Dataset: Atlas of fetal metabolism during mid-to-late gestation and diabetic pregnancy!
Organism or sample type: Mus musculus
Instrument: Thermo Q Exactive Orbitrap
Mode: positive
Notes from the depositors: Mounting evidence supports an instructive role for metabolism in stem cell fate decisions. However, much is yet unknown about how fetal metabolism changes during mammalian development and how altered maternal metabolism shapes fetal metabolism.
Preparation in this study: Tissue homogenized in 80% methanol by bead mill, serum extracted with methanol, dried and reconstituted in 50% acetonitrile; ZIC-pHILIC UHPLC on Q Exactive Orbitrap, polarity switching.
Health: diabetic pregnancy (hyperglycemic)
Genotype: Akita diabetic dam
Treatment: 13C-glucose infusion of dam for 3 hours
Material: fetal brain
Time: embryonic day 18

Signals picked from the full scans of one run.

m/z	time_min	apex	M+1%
253.179	3.46	1.4e4	-
193.001	3.46	1.4e4	-
270.180	3.46	1.3e4	-
220.082	3.52	7.8e4	-
479.190	3.52	7.4e4	22
165.086	3.52	2.7e4	-
220.162	3.52	2.5e4	-
173.092	3.52	1.7e4	-
192.130	3.52	1.5e4	-
238.179	3.52	1.3e4	-
145.068	3.52	1.0e4	-
272.149	3.52	9.9e3	-
220.113	3.57	1.9e5	-
220.154	3.57	8.1e4	-
184.096	3.57	7.8e4	-
114.054	3.57	7.3e4	-
220.128	3.57	7.2e4	-
212.105	3.57	6.9e4	-
220.204	3.57	6.2e4	-
182.048	3.57	6.0e4	-
90.055	3.57	6.0e4	-
182.056	3.57	5.6e4	-
276.180	3.57	4.4e4	-
324.090	3.57	4.3e4	-
257.112	3.57	3.2e4	-
390.222	3.57	3.1e4	-
175.107	3.57	2.2e4	-
269.100	3.57	1.9e4	-
255.144	3.57	1.8e4	-
111.117	3.57	1.5e4	-
346.160	3.57	1.5e4	-
171.100	3.57	1.2e4	-
146.081	3.62	1.1e5	12
212.062	3.62	9.1e4	-
192.086	3.62	7.2e4	-
242.112	3.62	5.3e4	-
212.131	3.62	5.0e4	-
245.095	3.62	4.6e4	-
212.053	3.62	3.3e4	-
220.074	3.62	3.1e4	-
213.052	3.62	3.0e4	-
246.144	3.62	2.8e4	-
365.206	3.62	2.6e4	-
195.096	3.62	2.4e4	-
205.118	3.62	2.2e4	-
180.101	3.62	2.2e4	-
189.148	3.62	1.9e4	-
262.143	3.62	1.6e4	-
257.168	3.62	1.6e4	-
169.085	3.62	1.5e4	-
469.195	3.62	1.2e4	-
353.206	3.62	1.2e4	-
240.084	3.62	1.2e4	-
171.076	3.68	1.3e5	9
190.014	3.68	6.0e4	-
218.102	3.68	5.7e4	-
401.101	3.68	5.5e4	-
185.059	3.68	5.0e4	-
126.022	3.68	3.5e4	-
139.042	3.68	2.1e4	-
293.076	3.68	1.3e4	-
215.138	3.73	8.8e4	-
200.091	3.73	6.4e4	-
211.996	3.73	5.7e4	-
248.169	3.73	4.8e4	-
300.119	3.73	4.7e4	-
423.082	3.73	4.1e4	-
258.169	3.73	2.9e4	-
137.058	3.73	1.9e4	-
156.065	3.73	1.8e4	-
333.175	3.79	6.3e4	-
276.195	3.79	4.1e4	-
288.143	3.79	3.0e4	-
114.061	3.79	2.9e4	-
126.066	3.79	2.8e4	-
252.089	3.79	2.7e4	-
328.138	3.79	2.4e4	-
134.072	3.84	6.1e4	-
210.133	3.84	5.7e4	-
228.268	3.84	4.9e4	-
115.087	3.84	4.9e4	-
136.048	3.84	3.9e4	-
413.122	3.84	3.8e4	-
114.070	3.84	3.6e4	-
152.037	3.84	3.3e4	-
302.304	3.84	2.9e4	-
114.081	3.84	2.3e4	-
300.289	3.84	2.2e4	-
158.096	3.84	2.0e4	-
293.258	3.84	2.0e4	-
187.096	3.84	1.2e4	-
325.153	3.89	1.1e5	-
385.195	3.89	7.0e4	-
115.063	3.89	5.8e4	-
227.124	3.89	5.3e4	-
355.092	3.89	4.1e4	-
212.136	3.89	3.6e4	-
166.054	3.89	2.8e4	-
279.130	3.89	2.6e4	-
253.092	3.89	2.1e4	-
180.032	3.89	2.1e4	-
95.061	3.89	1.8e4	-
225.134	3.89	1.6e4	-
154.086	3.89	1.1e4	-
279.101	3.89	1.1e4	-
180.044	3.89	1.1e4	-
166.062	3.95	1.7e5	-
166.078	3.95	1.7e5	-
114.055	3.95	1.5e5	11
166.142	3.95	1.2e5	-
166.107	3.95	1.1e5	-
212.084	3.95	1.1e5	-
149.059	3.95	5.8e4	-
294.154	3.95	4.6e4	29
118.065	3.95	4.3e4	-
149.080	3.95	3.9e4	-
190.086	3.95	3.8e4	-
336.191	3.95	3.8e4	-
131.049	3.95	3.7e4	-
186.075	3.95	3.3e4	-
174.076	3.95	3.1e4	-
114.099	3.95	2.5e4	-
91.054	3.95	2.1e4	-
204.042	3.95	1.8e4	-
152.056	3.95	1.8e4	-
107.049	3.95	1.7e4	-
77.038	3.95	1.5e4	-
383.180	3.95	1.5e4	-
339.140	3.95	1.5e4	-
346.130	3.95	1.4e4	-
227.211	3.95	1.3e4	-
264.158	3.95	1.2e4	-
416.026	3.95	1.2e4	-
231.133	3.95	1.2e4	-
228.231	4.00	1.5e5	18
404.217	4.00	1.1e5	26
210.050	4.00	8.3e4	-
167.083	4.00	8.0e4	-
382.199	4.00	7.2e4	-
331.164	4.00	6.9e4	-
188.068	4.00	6.8e4	-
103.054	4.00	5.8e4	-
170.092	4.00	5.4e4	-
138.055	4.00	5.2e4	-
114.034	4.00	3.6e4	-
114.079	4.00	3.4e4	-
447.357	4.00	3.0e4	-
333.110	4.00	2.9e4	-
207.112	4.00	2.8e4	-
193.133	4.00	2.8e4	-
332.168	4.00	2.6e4	-
437.168	4.00	2.3e4	-
114.075	4.00	1.9e4	-
300.173	4.00	1.8e4	-
548.294	4.00	1.6e4	-
224.127	4.00	1.4e4	-
158.110	4.00	1.4e4	-
145.068	4.00	1.2e4	-
166.109	4.06	1.1e5	-
181.052	4.06	1.0e5	-
212.086	4.06	1.0e5	-
227.138	4.06	5.0e4	-
212.116	4.06	4.5e4	-
212.074	4.06	4.4e4	-
148.133	4.06	4.0e4	-
352.122	4.06	2.6e4	-
421.136	4.06	2.6e4	-
326.145	4.06	2.5e4	-
472.180	4.06	2.4e4	-
212.077	4.06	2.1e4	-
120.077	4.06	1.9e4	-
201.123	4.06	1.8e4	-
262.192	4.06	1.7e4	-
113.060	4.06	1.7e4	-
167.069	4.06	1.6e4	-
244.063	4.06	1.6e4	-
254.122	4.06	1.6e4	-
117.102	4.06	1.5e4	-
158.139	4.06	1.3e4	-
208.117	4.06	1.3e4	-
243.137	4.06	1.3e4	-
166.030	4.11	8.4e4	-
212.104	4.11	7.7e4	-
330.058	4.11	5.3e4	-
184.117	4.11	4.1e4	-
166.144	4.11	3.8e4	-
166.076	4.11	3.5e4	-
128.070	4.11	2.9e4	-
212.178	4.11	2.8e4	-
322.106	4.11	2.7e4	-
380.190	4.11	2.6e4	-
212.068	4.11	2.3e4	-
150.076	4.11	2.3e4	-
541.146	4.11	1.8e4	-
227.113	4.11	1.8e4	-
301.138	4.11	1.6e4	-
196.016	4.11	1.5e4	-
317.153	4.11	1.4e4	-
104.043	4.11	1.1e4	-
258.080	4.17	3.6e4	-
